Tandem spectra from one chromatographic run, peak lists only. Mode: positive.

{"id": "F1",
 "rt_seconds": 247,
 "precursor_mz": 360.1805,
 "peak_list": [[99.0419, 32], [105.0314, 29], [107.9898, 42], [129.0889, 26], [149.1007, 35], [163.0765, 100], [169.1806, 26], [174.8276, 12], [247.0676, 10], [258.1123, 31], [267.1940, 37], [269.9175, 36], [273.0883, 13], [286.0673, 17], [297.0443, 40], [307.1817, 47], [308.1825, 36], [342.1025, 26], [345.2350, 29]]}

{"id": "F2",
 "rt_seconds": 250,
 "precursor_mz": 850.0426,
 "peak_list": [[177.9801, 27], [183.0628, 23], [203.0653, 27], [209.0808, 24], [247.0863, 19], [300.0324, 18], [309.0974, 22], [357.1370, 18], [359.9413, 18], [369.9363, 28], [402.7949, 19], [407.1193, 25], [430.2209, 30], [432.9880, 32], [435.2080, 22], [476.8769, 22], [486.2823, 22], [509.8475, 18], [510.2830, 21], [512.2292, 20], [525.1503, 19], [552.6898, 30], [615.2183, 22], [655.9788, 20], [666.1910, 19], [699.9545, 27], [744.3476, 19], [768.5020, 23], [802.9084, 19], [807.9994, 100], [808.1357, 38], [809.0168, 24], [815.0592, 19], [831.3888, 23], [847.2518, 34], [850.0505, 43]]}

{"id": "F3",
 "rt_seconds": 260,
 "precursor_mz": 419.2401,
 "peak_list": [[93.0689, 60], [95.0877, 60], [123.0824, 95], [125.1020, 70], [141.9026, 78], [150.0172, 59], [150.9951, 89], [158.9633, 66], [171.1072, 51], [171.1384, 64], [181.0457, 53], [202.1061, 88], [211.0197, 44], [211.1353, 69], [231.0922, 55], [238.0797, 75], [259.2088, 42], [263.0895, 38], [285.1635, 56], [313.1508, 100], [343.8179, 44], [355.1936, 70], [369.2369, 55], [370.1122, 78], [371.1494, 44], [375.0314, 67], [378.8987, 60], [385.2503, 58], [386.1459, 51], [401.2603, 59], [403.1500, 58], [403.1779, 44], [403.2698, 85], [404.3723, 38], [417.2615, 36], [419.2458, 56]]}

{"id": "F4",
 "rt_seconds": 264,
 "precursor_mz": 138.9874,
 "peak_list": [[84.9565, 71], [93.0786, 24], [102.9701, 100], [120.9809, 47]]}

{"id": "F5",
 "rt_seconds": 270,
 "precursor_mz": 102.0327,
 "peak_list": [[88.0206, 100], [90.5224, 33], [90.9675, 19], [92.4161, 4], [99.4775, 51], [99.5317, 83]]}

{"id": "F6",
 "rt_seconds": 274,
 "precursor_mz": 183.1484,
 "peak_list": [[85.0288, 39], [97.9686, 49], [120.0904, 34], [142.9513, 46], [143.9561, 41], [149.0618, 75], [156.1449, 100], [159.9650, 36], [160.9723, 18], [165.0101, 27], [167.2007, 21], [177.9801, 36], [183.1508, 27]]}

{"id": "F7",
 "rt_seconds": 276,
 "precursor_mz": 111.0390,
 "peak_list": [[96.0069, 87], [97.0068, 70], [97.0322, 100], [105.0150, 78], [108.0207, 82]]}

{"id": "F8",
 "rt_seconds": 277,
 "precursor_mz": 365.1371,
 "peak_list": [[101.0661, 64], [140.0686, 47], [141.0962, 47], [146.9457, 5], [152.0988, 30], [152.1209, 45], [167.0773, 51], [238.1534, 47], [257.1390, 49], [273.1901, 22], [289.0270, 44], [303.8564, 28], [335.8730, 27], [347.2075, 50], [348.0997, 32], [363.2376, 50], [365.1407, 100]]}

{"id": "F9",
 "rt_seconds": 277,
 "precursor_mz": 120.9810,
 "peak_list": [[79.0146, 74], [84.9602, 73], [97.0303, 68], [102.0317, 100], [102.9696, 60], [111.0374, 33]]}

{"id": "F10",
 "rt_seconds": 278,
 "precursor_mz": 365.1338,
 "peak_list": [[96.9578, 3], [101.0741, 34], [127.1089, 3], [132.9892, 24], [133.0855, 25], [151.0929, 7], [151.1125, 26], [159.1012, 29], [161.0959, 21], [165.0893, 23], [171.9926, 3], [214.8168, 3], [218.9535, 21], [243.0997, 15], [246.8302, 3], [253.1003, 20], [266.1650, 25], [281.1961, 27], [292.1990, 34], [307.0912, 21], [321.1660, 23], [347.2510, 19], [347.3288, 14], [363.1732, 17], [365.1343, 100]]}

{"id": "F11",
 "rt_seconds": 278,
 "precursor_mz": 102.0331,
 "peak_list": [[79.0182, 50], [88.0225, 100], [97.0277, 50]]}

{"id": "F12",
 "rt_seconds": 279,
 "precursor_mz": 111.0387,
 "peak_list": [[74.9751, 76], [75.9421, 72], [79.0164, 57], [87.0034, 59], [88.0242, 100], [91.0301, 90], [92.9424, 76], [96.0478, 92], [97.0303, 78], [97.0871, 32], [99.0102, 49], [102.0378, 53], [109.0355, 84], [111.0395, 22]]}

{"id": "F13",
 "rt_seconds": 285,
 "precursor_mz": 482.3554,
 "peak_list": [[95.0839, 46], [126.0555, 37], [140.0652, 50], [211.1064, 44], [221.1800, 33], [229.1171, 59], [233.1518, 83], [240.2317, 78], [241.2373, 52], [251.1904, 41], [262.2157, 69], [287.2857, 29], [289.1250, 31], [289.9266, 55], [305.8313, 25], [307.2861, 50], [307.6801, 29], [308.2739, 41], [318.7551, 6], [344.1535, 46], [345.2127, 49], [365.2779, 64], [365.3156, 100], [366.0314, 50], [366.2765, 94], [367.2914, 18], [371.1762, 49], [395.0565, 33], [435.2428, 41], [436.3243, 54], [438.2158, 40], [441.1963, 69], [456.8491, 50], [462.2484, 37], [482.3592, 73]]}

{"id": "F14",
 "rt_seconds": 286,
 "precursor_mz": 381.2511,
 "peak_list": [[114.0913, 47], [115.0733, 22], [142.0921, 28], [193.1194, 43], [232.1269, 37], [249.1435, 27], [265.1312, 31], [266.9470, 38], [285.2608, 25], [309.2302, 37], [323.2540, 30], [325.1019, 41], [345.2422, 25], [355.1074, 27], [359.1421, 24], [365.2787, 44], [366.2748, 31], [379.2625, 12], [381.2483, 100]]}

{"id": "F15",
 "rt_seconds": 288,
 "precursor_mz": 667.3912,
 "peak_list": [[123.0801, 26], [181.1152, 31], [209.2675, 25], [237.1512, 34], [240.2304, 33], [301.1697, 19], [307.2725, 31], [308.2730, 18], [319.2022, 26], [355.2684, 19], [365.2810, 100], [366.2824, 51], [366.3241, 21], [367.2874, 24], [371.8197, 25], [381.2382, 34], [398.2473, 25], [418.9238, 34], [457.0060, 21], [461.0821, 23], [471.0989, 23], [492.1343, 40], [493.2639, 21], [504.8636, 20], [541.5208, 49], [573.2299, 23], [575.0733, 19], [611.1961, 35], [621.2780, 26], [627.2033, 19], [640.8181, 31], [649.3864, 27], [651.3280, 27], [665.3751, 18], [665.4711, 28], [667.3939, 21]]}

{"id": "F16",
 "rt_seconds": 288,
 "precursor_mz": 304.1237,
 "peak_list": [[101.0541, 15], [123.0845, 50], [148.9902, 65], [166.9975, 51], [196.1340, 53], [200.1269, 56], [200.2366, 17], [204.0891, 53], [211.0659, 36], [225.2607, 5], [237.0746, 27], [241.2371, 100], [241.2587, 35], [249.0995, 42], [264.0479, 24], [269.1406, 19], [289.2769, 19]]}

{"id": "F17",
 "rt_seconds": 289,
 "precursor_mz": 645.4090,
 "peak_list": [[147.1143, 32], [185.0936, 27], [241.2866, 47], [249.1811, 29], [257.1517, 34], [269.1341, 23], [283.1595, 38], [285.1869, 26], [293.0218, 34], [299.0037, 32], [307.2791, 29], [308.1579, 38], [323.0853, 45], [325.1073, 23], [354.2387, 36], [365.2755, 100], [367.1351, 23], [367.2760, 27], [369.1681, 23], [383.1826, 26], [385.1659, 27], [429.2935, 26], [443.0268, 27], [448.1463, 26], [463.7582, 33], [468.8321, 30], [501.0696, 30], [501.1764, 28], [511.3386, 35], [533.1848, 40], [541.3312, 37], [581.2012, 32], [600.2808, 31], [606.3600, 24], [611.3231, 25], [613.3015, 27]]}

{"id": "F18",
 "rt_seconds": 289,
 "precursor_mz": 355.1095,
 "peak_list": [[85.0269, 49], [117.0963, 35], [123.9883, 5], [161.0024, 37], [167.1106, 24], [183.1111, 51], [184.1698, 5], [188.2033, 22], [188.2360, 12], [203.7825, 5], [211.0890, 11], [225.0996, 5], [227.1234, 21], [229.1140, 31], [230.1322, 37], [236.1298, 39], [247.1193, 62], [248.1341, 40], [265.1318, 100], [283.1394, 34], [301.1870, 25], [316.9403, 28], [319.0780, 26], [320.0944, 43], [321.1729, 17], [331.1823, 29], [331.8918, 38], [337.1073, 22], [337.2405, 34], [338.3365, 31], [353.2778, 34]]}

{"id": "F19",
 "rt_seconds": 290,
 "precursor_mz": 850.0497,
 "peak_list": [[210.9215, 23], [245.8098, 32], [272.0936, 24], [297.9390, 34], [307.3174, 29], [325.1014, 32], [326.0974, 29], [365.2749, 25], [366.2975, 22], [367.9583, 30], [369.9286, 33], [403.1386, 23], [483.2402, 23], [534.0848, 25], [554.3406, 25], [556.9929, 21], [575.3356, 29], [578.8265, 31], [616.8018, 21], [636.0063, 21], [675.9908, 34], [686.8987, 31], [693.9713, 22], [703.1345, 31], [706.3695, 26], [712.1826, 22], [743.6967, 26], [776.9066, 36], [792.0566, 28], [793.0360, 33], [808.0018, 100], [808.6245, 41], [809.0258, 28], [845.9767, 23], [848.2853, 22], [850.0448, 61]]}

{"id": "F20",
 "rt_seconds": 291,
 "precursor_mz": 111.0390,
 "peak_list": [[83.0605, 91], [91.0244, 87], [97.0322, 88], [108.0166, 87], [111.0428, 100]]}

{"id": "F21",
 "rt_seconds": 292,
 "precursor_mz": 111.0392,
 "peak_list": [[87.0015, 83], [96.0069, 72], [99.0142, 100], [102.0498, 35]]}

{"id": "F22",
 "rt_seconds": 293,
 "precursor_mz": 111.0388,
 "peak_list": [[88.0216, 88], [97.0263, 100], [102.0960, 23]]}

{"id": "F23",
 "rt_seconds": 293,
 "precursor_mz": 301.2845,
 "peak_list": [[193.1002, 22], [214.9130, 25], [233.1397, 33], [240.2311, 100], [241.1385, 25], [241.2355, 36], [247.0863, 29], [257.1359, 13], [269.0755, 22], [283.1734, 47], [285.1636, 17], [285.2744, 32], [301.2885, 90]]}

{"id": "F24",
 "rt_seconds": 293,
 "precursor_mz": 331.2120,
 "peak_list": [[140.0780, 46], [141.0892, 26], [149.0564, 100], [149.1347, 32], [150.0683, 40], [152.9926, 4], [153.0934, 25], [159.2015, 4], [171.1021, 27], [182.1870, 29], [189.1154, 22], [190.1118, 31], [214.9159, 21], [241.1323, 29], [241.1663, 44], [259.2057, 28], [264.9598, 26], [272.8715, 28], [279.1929, 34], [292.9471, 35], [295.1936, 34], [295.2278, 26], [313.2089, 29], [315.6960, 20], [321.1411, 37]]}

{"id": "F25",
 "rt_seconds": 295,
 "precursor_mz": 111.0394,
 "peak_list": [[88.0244, 100], [96.0170, 45], [97.0273, 42], [99.0142, 44], [99.9282, 14], [100.0296, 53], [108.0187, 15]]}

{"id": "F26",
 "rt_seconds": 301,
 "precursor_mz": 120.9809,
 "peak_list": [[79.0182, 81], [83.9599, 31], [84.9592, 74], [88.0224, 100], [102.9698, 85], [120.9787, 78]]}

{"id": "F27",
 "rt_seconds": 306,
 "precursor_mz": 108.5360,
 "peak_list": [[97.0264, 42], [98.5111, 100], [104.2039, 45]]}

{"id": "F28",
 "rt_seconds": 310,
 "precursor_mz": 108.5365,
 "peak_list": [[86.0069, 44], [89.0214, 39], [95.3264, 21], [98.5111, 100]]}

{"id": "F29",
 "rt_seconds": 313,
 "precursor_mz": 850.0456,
 "peak_list": [[227.1265, 17], [234.9614, 15], [250.9228, 19], [262.8382, 17], [298.9626, 20], [356.0747, 16], [362.8968, 14], [387.1781, 13], [393.1426, 14], [409.2521, 17], [441.7937, 15], [484.1281, 14], [485.1872, 14], [514.9957, 15], [525.3237, 22], [544.9871, 20], [550.3091, 14], [555.0198, 15], [569.0023, 15], [577.1017, 14], [603.2120, 14], [609.0704, 15], [612.8540, 15], [641.9716, 15], [667.0176, 14], [675.9840, 17], [677.9102, 12], [679.2100, 13], [682.9661, 13], [758.7022, 15], [765.5952, 14], [780.3630, 15], [789.0892, 15], [803.7370, 14], [807.9965, 100], [809.0228, 13]]}

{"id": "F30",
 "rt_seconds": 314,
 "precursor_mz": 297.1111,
 "peak_list": [[81.0348, 23], [121.0683, 17], [129.0889, 38], [133.0654, 33], [136.8592, 4], [137.1221, 30], [142.9387, 70], [154.0493, 19], [167.1081, 28], [192.2144, 34], [239.0716, 35], [258.0643, 50], [261.2227, 17], [263.1605, 54], [268.1177, 36], [268.9321, 36], [278.9571, 21], [280.2679, 30], [297.1085, 100]]}

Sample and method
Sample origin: Homo sapiens
Acquired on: maXis
Material: skin swab, Arm
Method: C18 positive ESI, maXis Q-TOF
Time: week 9
Clinical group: healthy
Treatment: personal products resumed
Dataset: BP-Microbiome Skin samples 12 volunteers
